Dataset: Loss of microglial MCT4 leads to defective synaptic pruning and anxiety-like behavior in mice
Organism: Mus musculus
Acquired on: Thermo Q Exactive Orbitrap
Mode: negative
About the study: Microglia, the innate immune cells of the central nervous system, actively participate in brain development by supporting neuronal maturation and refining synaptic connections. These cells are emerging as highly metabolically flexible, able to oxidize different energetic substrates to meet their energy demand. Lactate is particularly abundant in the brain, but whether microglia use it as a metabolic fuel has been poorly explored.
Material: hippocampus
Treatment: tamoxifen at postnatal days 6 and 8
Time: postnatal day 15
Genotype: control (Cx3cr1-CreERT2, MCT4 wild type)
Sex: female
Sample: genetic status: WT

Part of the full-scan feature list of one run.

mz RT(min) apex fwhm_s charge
119.923 3.94 5.9e3 9 -
126.904 3.94 3.5e3 2 -
320.836 3.95 1.2e4 13 -
96.971 3.95 1.2e4 3 -
276.894 3.95 5.2e3 4 -
154.061 3.95 5.2e3 2 -
100.924 3.95 4.9e3 11 -
241.059 3.96 6.0e3 14 -
144.976 3.97 2.3e4 5 -
206.905 3.97 1.3e4 40 -
102.054 3.97 7.3e3 18 -
318.836 3.98 8.8e3 13 -
239.860 3.98 7.9e3 16 -
230.529 3.98 4.4e3 8 -
306.990 3.98 4.3e3 11 -
166.974 3.98 3.5e3 4 -
322.839 3.99 4.2e3 6 -
233.154 3.99 3.9e3 17 -
200.850 4.00 3.6e3 6 -
136.897 4.01 1.3e4 5 -
135.030 4.01 1.2e4 11 -
158.949 4.01 8.6e3 24 -
244.861 4.01 6.0e3 11 -
273.966 4.01 7.6e4 19 -
356.881 4.01 9.0e3 11 -
353.882 4.01 7.1e3 11 -
136.039 4.01 4.2e3 8 -
136.963 4.03 1.2e4 4 -
162.018 4.05 5.7e3 30 -
202.902 4.06 2.2e4 43 -
144.976 4.06 1.9e4 2 -
119.060 4.06 1.0e4 29 -
354.880 4.06 7.2e3 12 -
201.948 4.06 3.9e3 8 -
82.028 4.06 9.1e4 19 -
203.904 4.06 1.7e4 24 -
141.984 4.06 1.2e4 66 -
274.966 4.06 8.3e3 14 -
188.887 4.06 5.6e3 40 -
332.802 4.06 5.3e3 9 -
126.904 4.06 4.2e3 7 -
83.049 4.06 3.5e3 8 -
111.044 4.06 3.3e3 10 -
192.889 4.06 3.2e3 5 -
350.883 4.08 5.8e3 11 -
125.059 4.08 3.9e3 6 -
96.971 4.09 8.1e3 9 -
402.763 4.09 5.0e3 6 -
155.007 4.09 3.4e3 5 -
256.819 4.09 3.3e3 5 -
337.796 4.10 9.5e4 9 -
334.797 4.10 8.0e4 9 1
339.796 4.10 6.6e4 9 -
204.903 4.10 2.9e4 45 -
144.976 4.10 1.7e4 5 -
400.762 4.10 1.6e4 7 -
194.895 4.10 1.5e4 17 -
194.897 4.10 1.3e4 6 -
112.954 4.10 8.6e3 21 -
157.051 4.10 7.9e3 16 -
235.871 4.10 5.4e3 35 -
95.951 4.10 4.3e3 11 -
197.909 4.10 3.9e3 13 -
139.039 4.10 3.8e3 8 -
370.867 4.10 3.7e3 3 -
68.013 4.11 6.4e4 6 -
397.762 4.11 1.4e4 7 -
398.761 4.11 9.8e3 10 -
396.761 4.11 8.5e3 7 -
399.762 4.11 7.9e3 10 -
85.006 4.11 5.3e3 12 -
83.032 4.11 4.4e3 6 -
212.988 4.11 3.8e3 6 -
142.989 4.11 3.8e3 6 -
227.004 4.11 3.5e3 2 -
146.071 4.13 7.4e3 23 -
294.885 4.13 4.2e3 6 -
394.764 4.13 8.1e3 6 -
292.890 4.13 5.7e3 10 -
239.871 4.14 6.5e4 38 -
107.035 4.14 2.3e4 14 -
189.077 4.14 5.8e3 18 -
134.071 4.14 5.2e3 14 -
290.893 4.14 5.1e3 7 -
201.076 4.14 3.4e3 4 -
315.848 4.14 3.2e3 6 -
236.870 4.15 6.8e4 49 -
242.872 4.15 6.4e4 51 -
132.055 4.15 2.8e4 26 -
144.055 4.15 7.4e3 19 -
159.066 4.15 6.0e3 20 -
243.872 4.15 3.8e3 10 -
115.029 4.15 3.7e3 4 -
316.847 4.15 3.1e3 4 -
145.051 4.16 1.6e4 14 -
147.066 4.16 7.5e3 21 -
94.983 4.16 5.5e3 3 -
235.953 4.16 4.3e3 5 -
117.044 4.16 3.3e3 7 -
131.035 4.17 9.8e3 20 -
155.106 4.17 3.5e3 5 -
171.066 4.18 6.0e3 18 -
300.912 4.18 4.5e3 25 -
214.939 4.19 1.7e4 20 -
178.902 4.19 1.2e4 17 -
207.998 4.19 6.1e3 19 -
236.921 4.19 5.2e3 16 -
183.875 4.19 4.3e3 5 -
222.014 4.19 4.1e3 3 -
83.032 4.19 3.7e3 2 -
137.023 4.19 3.6e3 6 -
187.061 4.19 3.4e3 11 -
162.959 4.19 4.3e4 8 -
164.956 4.19 4.2e4 12 -
166.993 4.19 4.1e4 8 -
218.949 4.19 3.2e4 7 -
178.972 4.19 3.2e4 10 -
184.949 4.19 2.6e4 8 -
232.965 4.19 2.2e4 7 -
209.003 4.19 1.2e4 7 -
200.954 4.19 1.1e4 5 -
136.961 4.19 1.1e4 24 -
196.928 4.19 1.1e4 21 -
180.972 4.19 1.1e4 7 -
146.965 4.19 8.0e3 14 -
116.971 4.19 7.7e3 9 -
158.943 4.19 7.6e3 5 -
196.022 4.19 6.9e3 13 -
223.019 4.19 6.5e3 6 -
274.906 4.19 6.4e3 13 -
234.981 4.19 6.1e3 5 -
150.961 4.19 5.6e3 16 -
200.910 4.19 5.4e3 25 -
180.925 4.19 5.0e3 5 -
369.021 4.19 4.7e3 13 -
107.037 4.19 4.5e3 10 -
180.951 4.19 4.1e3 19 -
322.873 4.19 3.7e3 10 -
125.053 4.19 3.6e3 5 -
194.988 4.20 1.9e4 6 -
178.978 4.20 1.0e4 13 -
200.944 4.20 9.8e3 8 -
244.970 4.20 6.4e3 10 -
262.976 4.20 5.2e3 6 -
242.941 4.20 4.5e3 12 -
138.997 4.20 4.2e3 5 -
244.874 4.20 4.2e3 8 -
272.958 4.20 3.9e3 4 -
104.952 4.20 3.6e3 8 -
248.960 4.20 3.5e3 7 -
198.931 4.20 3.4e3 6 -
264.916 4.20 3.4e3 4 -
302.845 4.20 3.2e3 14 -
254.960 4.21 3.3e4 18 -
181.008 4.21 2.4e4 8 -
182.988 4.21 1.5e4 14 -
164.963 4.21 1.3e4 13 -
246.981 4.21 1.2e4 7 -
206.897 4.21 9.0e3 6 -
276.942 4.21 6.2e3 7 -
177.982 4.21 6.1e3 9 -
184.915 4.21 5.9e3 10 -
224.915 4.21 5.6e3 7 -
236.887 4.21 5.2e3 16 -
246.960 4.21 5.1e3 7 -
260.975 4.21 5.0e3 5 -
220.965 4.21 4.5e3 5 -
230.880 4.21 4.2e3 6 -
286.973 4.21 4.0e3 3 -
300.952 4.21 3.6e3 3 -
152.977 4.22 5.1e4 8 -
190.954 4.22 3.3e4 7 -
204.970 4.22 2.6e4 7 -
188.938 4.22 2.3e4 7 -
198.965 4.22 1.8e4 11 -
228.931 4.22 1.6e4 7 -
128.958 4.22 1.0e4 16 -
102.955 4.22 9.9e3 11 -
142.995 4.22 9.4e3 11 -
220.913 4.22 7.5e3 8 -
186.938 4.22 6.0e3 7 -
278.931 4.22 5.4e3 8 -
322.948 4.22 4.5e3 4 -
141.010 4.22 4.3e3 8 -
222.926 4.22 4.3e3 6 -
314.927 4.22 4.1e3 26 -
268.924 4.22 3.4e3 4 -
344.855 4.22 3.3e3 4 -
118.950 4.23 1.0e4 17 -
135.030 4.23 9.6e3 5 -
184.874 4.23 9.4e3 21 -
258.942 4.23 5.1e3 5 -
254.926 4.23 4.9e3 5 -
154.011 4.23 4.6e3 10 -
351.860 4.23 4.3e3 7 -
112.988 4.23 4.1e3 3 -
206.949 4.23 4.0e3 3 -
127.005 4.23 3.7e3 6 -
92.024 4.24 9.4e4 32 -
136.050 4.24 3.8e4 47 -
